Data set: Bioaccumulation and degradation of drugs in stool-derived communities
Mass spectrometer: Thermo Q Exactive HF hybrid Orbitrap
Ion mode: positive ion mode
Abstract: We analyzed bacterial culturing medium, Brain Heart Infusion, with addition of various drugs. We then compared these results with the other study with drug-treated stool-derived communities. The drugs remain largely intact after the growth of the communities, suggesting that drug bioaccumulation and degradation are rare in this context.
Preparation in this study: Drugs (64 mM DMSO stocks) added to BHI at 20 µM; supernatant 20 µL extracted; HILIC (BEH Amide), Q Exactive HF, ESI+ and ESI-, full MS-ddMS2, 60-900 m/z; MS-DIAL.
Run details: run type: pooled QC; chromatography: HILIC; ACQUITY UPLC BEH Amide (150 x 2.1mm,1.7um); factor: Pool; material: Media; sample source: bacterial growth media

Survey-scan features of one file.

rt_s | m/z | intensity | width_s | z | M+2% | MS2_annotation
25 | 233.092 | 1.3e8 | 2 | 1 | - | nalidixic acid, C12H12N2O3 [M+H]+
25 | 383.152 | 8.1e7 | 2 | 1 | 29 | C22H24ClN2O2+
25 | 261.181 | 4.3e7 | 2 | 1 | - | Carisoprodol, C12H24N2O4 [M+H]+
25 | 176.128 | 9.3e6 | 2 | - | - |
25 | 332.070 | 6.8e6 | 2 | - | - | C15H14N3O4S+
25 | 390.322 | 6.0e6 | 2 | - | - |
25 | 453.275 | 5.6e6 | 2 | - | - |
25 | 432.238 | 1.4e8 | 2 | 1 | 4 |
25 | 415.212 | 5.7e7 | 2 | 1 | - |
25 | 137.107 | 1.7e7 | 2 | - | - | C8H13N2+
25 | 274.165 | 1.0e7 | 2 | - | - |
25 | 392.228 | 8.2e6 | 2 | 1 | - |
25 | 119.086 | 7.6e6 | 2 | - | - |
25 | 260.149 | 7.1e6 | 2 | - | - |
25 | 380.228 | 7.0e6 | 3 | 1 | - | C17H34NO8+
25 | 362.290 | 5.8e6 | 2 | - | - |
25 | 304.109 | 3.8e7 | 1 | 1 | - |
25 | 313.191 | 2.9e7 | 1 | 1 | - | praziquantel, C19H24N2O2 [M+H]+
25 | 123.092 | 1.9e7 | 2 | 1 | 9 |
25 | 123.081 | 1.7e7 | 2 | 1 | - | C8H11O+
25 | 97.065 | 1.6e7 | 2 | 1 | - | C6H9O+
25 | 320.207 | 8.8e6 | 2 | 1 | - |
25 | 262.165 | 7.6e6 | 3 | - | - |
25 | 95.086 | 6.5e6 | 3 | - | - |
25 | 99.044 | 6.3e6 | 4 | - | - |
26 | 109.076 | 9.1e7 | 1 | 1 | 5 | C6H9N2+
26 | 326.248 | 6.1e7 | 1 | 1 | 3 |
26 | 110.020 | 3.3e7 | 2 | - | - |
26 | 121.068 | 3.1e7 | 1 | 1 | - | C5H13OS+
26 | 310.274 | 2.9e7 | 1 | 1 | - | dicyclomine, C19H35NO2 [M+H]+
26 | 302.248 | 2.5e7 | 2 | 1 | - | C20H31NO [M+H]+
26 | 243.117 | 2.0e7 | 2 | 1 | - |
26 | 278.160 | 1.7e7 | 2 | 1 | - |
26 | 281.201 | 1.6e7 | 2 | 1 | - |
26 | 338.151 | 1.5e7 | 2 | 1 | - |
26 | 336.202 | 1.5e7 | 2 | 1 | - |
26 | 290.160 | 1.4e7 | 2 | 1 | - |
26 | 324.202 | 1.1e7 | 2 | 1 | - |
26 | 415.145 | 8.9e6 | 2 | - | - |
26 | 169.086 | 8.7e6 | 2 | - | - |
26 | 115.076 | 8.5e6 | 2 | - | - |
26 | 338.211 | 8.3e6 | 1 | - | - |
26 | 256.181 | 7.5e6 | 1 | 1 | - |
26 | 308.186 | 7.5e6 | 2 | - | - |
26 | 84.081 | 7.1e6 | 2 | - | - |
26 | 183.102 | 6.8e6 | 2 | - | - |
26 | 154.990 | 6.1e6 | 7 | - | - |
26 | 319.103 | 5.7e6 | 1 | 1 | 36 |
26 | 211.144 | 7.9e7 | 2 | 1 | - |
26 | 311.154 | 3.0e7 | 2 | 1 | 4 |
26 | 309.090 | 2.3e7 | 2 | 1 | 30 |
26 | 328.915 | 2.1e7 | 3 | 1 | 13 |
26 | 422.164 | 1.9e7 | 1 | 1 | 28 |
26 | 326.086 | 1.8e7 | 1 | 1 | 34 |
26 | 392.176 | 1.6e7 | 2 | 1 | - |
26 | 352.096 | 1.4e7 | 2 | 1 | - |
26 | 381.032 | 1.3e7 | 2 | 1 | 99 |
26 | 287.889 | 1.2e7 | 3 | - | - |
26 | 241.191 | 1.2e7 | 2 | 1 | - |
26 | 515.245 | 8.1e6 | 2 | 1 | - |
26 | 345.053 | 7.9e6 | 3 | 1 | - |
26 | 60.045 | 7.4e6 | 8 | - | - |
26 | 111.092 | 6.5e6 | 2 | - | - |
26 | 305.899 | 6.3e6 | 2 | - | - |
26 | 197.129 | 3.1e7 | 7 | 1 | - |
27 | 245.129 | 5.1e7 | 3 | 1 | - |
27 | 105.037 | 1.7e7 | 4 | - | - |
27 | 144.048 | 7.7e6 | 5 | 1 | - |
27 | 229.101 | 2.6e7 | 6 | 1 | - | C10H17N2O2S+
27 | 152.071 | 8.4e6 | 6 | 1 | - | C8H10NO2+
27 | 156.102 | 7.3e6 | 6 | 1 | - | C8H14NO2+
27 | 165.102 | 1.2e7 | 3 | 1 | - | C9H13N2O+
27 | 153.102 | 1.2e7 | 6 | 1 | - | C8H13N2O+
28 | 531.156 | 1.3e7 | 2 | 1 | 65 |
28 | 338.080 | 6.4e6 | 6 | 1 | - |
28 | 142.086 | 9.8e6 | 6 | 1 | - |
28 | 379.238 | 9.6e6 | 3 | 1 | - | C24H31N2O2+
29 | 96.045 | 6.0e6 | 6 | - | - |
31 | 241.155 | 1.0e7 | 4 | 1 | - | C12H21N2O3+
31 | 202.144 | 7.0e6 | 3 | 1 | - | C10H20NO3+
32 | 93.037 | 4.0e7 | 3 | 1 | 4 |
32 | 139.087 | 3.6e7 | 5 | 1 | - | C7H11N2O+
32 | 195.113 | 1.2e7 | 4 | 1 | - | C10H15N2O2+
32 | 110.020 | 1.2e7 | 5 | - | - |
32 | 100.076 | 7.7e6 | 1 | - | - |
32 | 132.102 | 7.2e6 | 9 | - | - | C6H14NO2+
32 | 98.512 | 6.3e6 | 5 | - | - |
32 | 79.022 | 1.6e7 | 1 | - | - |
32 | 227.139 | 7.9e6 | 4 | 1 | - | C11H19N2O3+
32 | 114.055 | 6.8e6 | 4 | 1 | - | C5H8NO2+
32 | 86.060 | 1.8e7 | 2 | 1 | - |
32 | 430.201 | 1.3e7 | 2 | 1 | 5 | C19H32N3O6S+
33 | 100.076 | 1.0e8 | 3 | 1 | - |
33 | 219.973 | 5.5e7 | 2 | 1 | 5 |
33 | 178.946 | 1.8e7 | 2 | - | - |
33 | 261.123 | 1.1e7 | 1 | 1 | - | cyclo(tyrosyl-prolyl), C14H16N2O3 [M+H]+
33 | 126.494 | 6.6e6 | 2 | - | - |
34 | 79.022 | 3.9e9 | 1 | 1 | - |
34 | 287.196 | 6.5e6 | 3 | - | - |
34 | 110.060 | 3.1e7 | 2 | - | - | C6H8NO+
35 | 79.022 | 5.7e9 | 1 | 1 | 6 |
35 | 256.960 | 8.9e7 | 7 | 1 | 8 |
35 | 402.890 | 6.2e6 | 4 | - | - |
35 | 145.986 | 5.6e6 | 6 | - | - |
36 | 157.035 | 1.1e9 | 6 | 1 | - | C4H13O2S2+
36 | 144.988 | 3.2e7 | 5 | - | - |
36 | 158.035 | 1.7e7 | 6 | - | - |
36 | 79.022 | 5.6e9 | 2 | 1 | - |
36 | 254.965 | 5.8e6 | 6 | - | - |
37 | 159.031 | 1.0e8 | 6 | - | - |
37 | 80.021 | 5.3e7 | 8 | - | - |
37 | 61.011 | 2.5e7 | 8 | - | - |
37 | 79.022 | 5.8e9 | 4 | 1 | 6 |
37 | 80.025 | 1.5e8 | 4 | 1 | 6 |
37 | 63.998 | 3.0e7 | 8 | - | - |
38 | 157.043 | 7.2e6 | 3 | - | - |
38 | 124.059 | 5.6e6 | 4 | - | - |
39 | 123.055 | 8.6e7 | 4 | - | - | Nicotinamide, C6H6N2O [M+H]+
39 | 183.113 | 5.8e6 | 6 | - | - | C9H15N2O2+
39 | 273.950 | 8.2e6 | 5 | - | - |
39 | 80.025 | 1.1e8 | 4 | - | - |
39 | 120.048 | 1.0e7 | 10 | - | - |
41 | 79.022 | 4.1e9 | 3 | - | - |
41 | 81.017 | 2.0e8 | 2 | - | - |
41 | 261.123 | 1.8e7 | 4 | 1 | - | C14H17N2O3+
41 | 199.108 | 6.3e6 | 4 | - | - |
41 | 182.129 | 5.9e6 | 8 | - | - |
42 | 169.097 | 6.1e6 | 6 | - | - | C8H13N2O2+
42 | 126.055 | 8.8e6 | 5 | - | - | C6H8NO2+
43 | 79.009 | 1.5e7 | 1 | - | - |
43 | 86.060 | 2.8e7 | 2 | 1 | - |
43 | 146.081 | 2.5e7 | 2 | 1 | - | C6H12NO3+
43 | 155.082 | 5.5e6 | 4 | - | - |
44 | 219.973 | 3.1e7 | 9 | 1 | 4 |
44 | 122.097 | 1.8e7 | 2 | 1 | - |
44 | 310.274 | 1.6e7 | 6 | 1 | - | dicyclomine, C19H35NO2 [M+H]+
44 | 235.181 | 1.6e7 | 3 | 1 | - |
44 | 79.022 | 1.4e9 | 2 | - | - |
44 | 269.105 | 2.6e7 | 3 | 1 | 32 | C13H17ClN2O2 [M+H]+
45 | 86.060 | 1.4e7 | 2 | - | - |
45 | 193.170 | 8.3e6 | 6 | 1 | - | C12H21N2+
45 | 256.181 | 1.1e7 | 6 | 1 | - |
45 | 335.148 | 8.0e6 | 3 | 1 | - |
45 | 338.211 | 6.8e6 | 7 | 1 | - | lobeline, C22H27NO2 [M+H]+
46 | 79.022 | 7.8e8 | 2 | - | - |
46 | 328.121 | 3.0e7 | 3 | 1 | 33 | Loxapine, C18H18ClN3O [M+H]+
46 | 98.060 | 6.3e6 | 4 | - | - |
47 | 79.022 | 6.1e8 | 2 | - | - |
47 | 179.154 | 1.5e7 | 6 | 1 | - |
47 | 314.207 | 1.2e7 | 5 | 1 | - |
47 | 326.248 | 5.5e7 | 4 | 1 | 3 | tolterodine, C22H31NO [M+H]+
48 | 302.248 | 3.9e7 | 7 | 1 | 2 | C20H31NO [M+H]+
48 | 281.201 | 4.7e7 | 7 | 1 | - | imipramine, C19H24N2 [M+H]+
48 | 319.103 | 2.6e7 | 7 | 1 | 35 |
48 | 140.071 | 9.7e6 | 7 | 1 | - | C7H10NO2+
48 | 102.128 | 9.1e6 | 9 | - | - | C6H16N+
48 | 415.145 | 9.0e6 | 3 | 1 | - |
48 | 213.139 | 8.4e6 | 6 | 1 | - | C14H17N2+
49 | 79.022 | 3.9e8 | 6 | 1 | - |
49 | 278.211 | 3.6e7 | 7 | 1 | 2 | C17H28NO2+
49 | 165.139 | 2.6e7 | 6 | 1 | - | C10H17N2+
49 | 182.985 | 2.5e7 | 14 | - | - |
49 | 141.959 | 6.5e6 | 14 | - | - |
50 | 340.238 | 1.3e8 | 7 | 1 | 2 | disopyramide, C21H29N3O [M+H]+
50 | 275.131 | 9.6e7 | 7 | 1 | 31 | chlorpheniramine, C16H19ClN2 [M+H]+
50 | 264.196 | 5.0e7 | 7 | 1 | - |
50 | 272.201 | 4.6e7 | 7 | 1 | 2 | Dextromethorphan, C18H25NO [M+H]+
50 | 191.154 | 9.4e6 | 5 | 1 | - | C12H19N2+
50 | 293.113 | 6.8e6 | 4 | - | - |
50 | 230.073 | 5.5e6 | 8 | - | - | C14H13ClN+
50 | 291.126 | 5.5e7 | 8 | - | - | carbinoxamine, C16H19ClN2O [M+H]+
50 | 267.186 | 2.9e7 | 4 | 1 | 2 | desipramine, C18H22N2 [M+H]+
50 | 293.123 | 1.7e7 | 8 | - | - |
51 | 308.186 | 6.5e7 | 8 | 1 | 2 | Buflomedil, C17H25NO4 [M+H]+
51 | 199.123 | 1.1e7 | 6 | 1 | - | C13H15N2+
51 | 386.255 | 1.0e7 | 3 | 1 | - | buspirone, C21H31N5O2 [M+H]+
51 | 80.025 | 6.8e6 | 6 | - | - |
51 | 81.017 | 1.5e7 | 4 | - | - |
51 | 157.097 | 5.8e6 | 5 | 1 | - | C7H13N2O2+
52 | 260.201 | 1.2e7 | 8 | 1 | - | C17H25NO [M+H]+
52 | 185.092 | 5.7e6 | 5 | - | - |
52 | 384.174 | 9.3e6 | 3 | 1 | 5 | Quetiapine, C21H25N3O2S [M+H]+
52 | 298.097 | 9.2e7 | 6 | 1 | 4 | 5'-methylthioadenosine, C11H15N5O3S [M+H]+
53 | 151.123 | 3.4e7 | 7 | 1 | - | C9H15N2+
53 | 211.108 | 1.2e7 | 5 | - | - | C10H15N2O3+
53 | 228.134 | 5.7e7 | 5 | 1 | 1 |
54 | 213.123 | 6.9e6 | 11 | - | - |
55 | 243.134 | 1.0e7 | 4 | 1 | - | C11H19N2O4+
55 | 81.017 | 9.2e6 | 5 | - | - |
55 | 292.129 | 8.8e6 | 8 | 1 | 32 |
55 | 262.119 | 6.3e6 | 6 | 1 | - | C13H16N3O3+
55 | 102.128 | 1.0e7 | 2 | 1 | - | C6H16N+
56 | 259.040 | 3.0e7 | 8 | 1 | 58 | C11H12Cl2N2O [M+H]+
56 | 185.107 | 1.2e7 | 6 | 1 | - |
56 | 124.087 | 7.4e6 | 14 | - | - | C6H10N3+
56 | 186.076 | 5.9e6 | 7 | 1 | - | C8H12NO4+
56 | 748.484 | 6.8e6 | 4 | 1 | 14 |
56 | 379.124 | 1.1e7 | 4 | 1 | - | mefloquine, C17H16F6N2O [M+H]+
57 | 308.222 | 2.6e7 | 3 | 1 | 2 |
57 | 102.128 | 8.5e6 | 3 | - | - | C6H16N+
